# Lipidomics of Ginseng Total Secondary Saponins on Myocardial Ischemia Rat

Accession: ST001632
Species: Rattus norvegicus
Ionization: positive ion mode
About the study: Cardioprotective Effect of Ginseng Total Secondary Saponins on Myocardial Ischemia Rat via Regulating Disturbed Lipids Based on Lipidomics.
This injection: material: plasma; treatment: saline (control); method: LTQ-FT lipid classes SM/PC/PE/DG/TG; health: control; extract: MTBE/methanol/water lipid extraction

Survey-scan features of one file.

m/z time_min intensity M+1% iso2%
648.629 13.69 5.1e4 50 -
812.697 13.70 5.8e4 47 -
777.418 13.75 2.4e4 45 -
817.719 13.76 1.3e4 - -
818.718 13.78 1.7e4 - -
829.715 13.79 6.4e5 56 14
851.697 13.79 5.5e4 61 -
696.538 13.79 1.8e4 - -
414.857 13.79 1.4e4 - -
679.511 13.81 1.9e5 41 -
622.577 13.81 1.6e5 43 -
792.596 13.81 1.0e5 47 -
643.506 13.81 3.9e4 - -
668.655 13.81 3.5e4 - -
809.622 13.81 2.2e4 48 -
618.618 13.85 3.0e4 - -
636.629 13.87 9.1e4 50 -
990.755 13.89 2.1e4 - -
991.758 13.90 2.3e4 - -
940.739 13.93 2.2e5 69 22
958.750 13.96 1.5e4 - -
1016.771 13.99 1.3e4 - -
1017.769 14.01 1.8e4 - -
966.755 14.02 4.2e5 67 22
843.731 14.02 5.7e4 61 -
971.710 14.02 2.8e4 69 -
987.685 14.02 2.5e4 56 -
650.644 14.04 2.7e5 42 11
706.612 14.04 1.5e4 - -
632.634 14.06 1.1e5 38 -
812.655 14.06 6.1e4 70 -
672.626 14.07 3.9e4 42 -
864.708 14.07 2.0e4 - -
1014.704 14.09 1.5e4 - -
997.725 14.10 2.2e4 67 -
681.519 14.10 1.3e4 - -
992.771 14.12 4.0e5 66 26
916.739 14.12 1.4e5 67 20
1043.782 14.12 1.5e4 - -
696.538 14.12 1.5e4 - -
921.695 14.12 1.2e4 - -
934.750 14.16 2.4e4 - -
890.724 14.18 2.3e4 77 -
758.222 14.18 2.2e4 - -
942.754 14.21 7.6e5 62 20
947.710 14.21 5.1e4 68 -
471.377 14.21 1.5e4 65 -
664.660 14.23 6.2e4 46 -
963.685 14.23 4.2e4 63 -
816.584 14.23 8.2e3 - -
646.650 14.24 1.6e4 - -
995.791 14.26 3.2e4 - -
840.708 14.26 2.2e4 - -
964.901 14.30 7.6e4 50 -
1019.781 14.30 6.5e4 76 -
484.385 14.30 2.0e4 - -
968.770 14.32 1.0e6 68 24
973.726 14.32 5.8e4 87 -
989.699 14.32 4.4e4 74 -
910.750 14.32 1.7e4 - -
866.724 14.33 6.2e4 58 -
588.410 14.33 1.4e4 - -
701.468 14.33 8.3e3 - -
892.739 14.35 1.4e5 58 17
918.755 14.36 7.3e5 66 21
533.527 14.36 5.9e4 - -
939.684 14.36 2.9e4 - -
923.710 14.38 3.8e4 78 -
994.786 14.44 1.4e5 72 -
843.727 14.47 3.0e4 - -
816.706 14.47 1.7e4 - -
944.682 14.47 8.0e3 - -
472.385 14.50 2.9e4 - -
944.770 14.52 1.3e6 65 21
842.724 14.52 6.7e4 - -
996.786 14.52 6.4e4 31 -
965.700 14.53 4.8e4 75 -
688.602 14.53 3.8e4 - -
949.726 14.55 6.8e4 72 29
880.739 14.55 2.6e4 - -
944.838 14.55 1.7e4 - -
816.708 14.56 3.0e4 62 -
944.697 14.56 1.4e4 - -
944.876 14.56 1.0e4 - -
868.739 14.59 2.0e5 55 16
996.803 14.61 5.3e4 - -
714.618 14.62 2.8e5 59 13
906.755 14.62 4.3e4 - -
886.750 14.65 5.1e4 - -
566.428 14.65 2.3e4 - -
970.786 14.70 4.0e5 63 -
894.688 14.70 1.6e4 - -
920.729 14.71 5.6e4 - -
447.377 14.73 2.6e4 - -
894.754 14.74 1.3e6 56 18
946.766 14.74 5.6e4 - -
899.710 14.74 3.7e4 - -
915.685 14.74 3.3e4 - -
927.732 14.74 3.0e4 - -
921.816 14.77 1.5e4 - -
926.728 14.80 7.4e4 - -
941.699 14.80 6.7e4 71 -
920.679 14.80 1.5e4 - -
971.781 14.83 2.2e5 63 25
460.385 14.83 5.4e4 76 -
920.770 14.85 2.7e6 66 22
925.726 14.85 9.9e4 - -
818.723 14.85 5.2e4 - -
946.786 14.89 9.1e5 64 21
972.803 14.89 7.3e4 - -
896.770 14.91 1.8e6 64 16
870.755 14.91 1.4e6 71 20
844.739 14.91 2.8e5 57 17
997.796 14.91 6.0e4 - -
702.497 14.95 7.5e4 - -
882.755 14.97 4.4e4 - -
815.581 14.98 6.7e4 - -
690.617 15.03 1.5e6 51 13
832.740 15.07 5.0e4 - -
858.754 15.09 1.4e5 43 -
972.802 15.09 9.6e4 - -
896.770 15.12 3.1e6 64 20
448.385 15.12 7.8e4 - -
918.703 15.12 4.6e4 - -
922.786 15.13 1.9e6 - -
924.793 15.13 3.9e5 27 -
901.726 15.13 1.4e5 41 -
947.781 15.16 1.7e5 69 19
896.692 15.16 2.3e4 - -
923.789 15.18 1.2e6 - -
704.634 15.18 1.5e5 - -
973.797 15.18 1.2e5 71 -
917.700 15.18 3.7e4 - -
461.393 15.18 3.7e4 - -
927.741 15.19 8.1e4 76 -
948.801 15.27 2.7e5 91 -
821.742 15.27 4.6e4 - -
878.728 15.30 6.6e4 - -
820.739 15.31 9.7e4 - -
872.770 15.34 5.9e6 60 18
846.754 15.34 6.5e5 57 18
436.385 15.34 1.4e5 58 -
877.725 15.34 1.1e5 - -
898.786 15.36 2.3e6 69 17
666.618 15.36 4.3e5 33 -
924.783 15.36 1.7e5 41 -
872.688 15.37 3.8e4 - -
949.806 15.39 9.9e4 60 -
878.729 15.42 5.5e4 - -
718.649 15.46 1.6e5 50 -
815.581 15.46 4.8e4 - -
897.775 15.46 2.9e4 - -
950.818 15.49 1.6e5 - -
952.824 15.49 4.1e4 - -
920.772 15.52 2.8e4 - -
936.802 15.52 2.3e4 - -
951.821 15.54 1.0e5 - -
808.741 15.54 2.6e4 - -
860.771 15.55 2.0e5 62 -
834.755 15.55 1.3e5 75 -
690.618 15.55 3.3e4 - -
886.786 15.58 1.5e5 67 -
898.786 15.60 1.6e6 63 19
924.801 15.60 1.2e6 64 18
975.812 15.60 6.0e4 67 -
903.742 15.60 5.7e4 61 -
919.716 15.60 3.8e4 - -
945.731 15.60 3.8e4 - -
929.757 15.60 3.6e4 - -
462.400 15.60 3.0e4 - -
912.802 15.60 2.6e4 - -
873.738 15.60 1.5e4 - -
949.797 15.61 1.0e5 - -
924.865 15.63 7.9e3 - -
809.621 15.64 2.3e4 - -
701.493 15.75 2.0e5 34 -
848.770 15.81 1.1e6 61 17
926.800 15.81 1.5e5 - -
793.600 15.81 6.3e4 - -
575.503 15.81 4.4e4 - -
875.752 15.82 1.0e5 - -
822.755 15.82 7.4e4 - -
437.894 15.82 7.3e4 - -
899.778 15.82 6.4e4 - -
437.401 15.85 3.0e4 - -
874.877 15.85 2.7e4 - -
874.714 15.87 4.3e4 - -
874.845 15.87 4.0e4 - -
874.785 15.90 5.3e6 58 19
437.393 15.90 1.0e5 - -
900.801 15.91 1.8e6 66 17
814.578 15.91 1.2e5 - -
668.634 15.91 9.2e4 - -
905.758 15.91 6.2e4 - -
879.741 15.93 1.4e5 48 -
701.493 16.02 2.1e5 - -
898.786 16.03 2.9e4 - -
935.863 16.03 2.1e4 - -
811.758 16.05 3.3e4 - -
862.786 16.06 1.9e5 - -
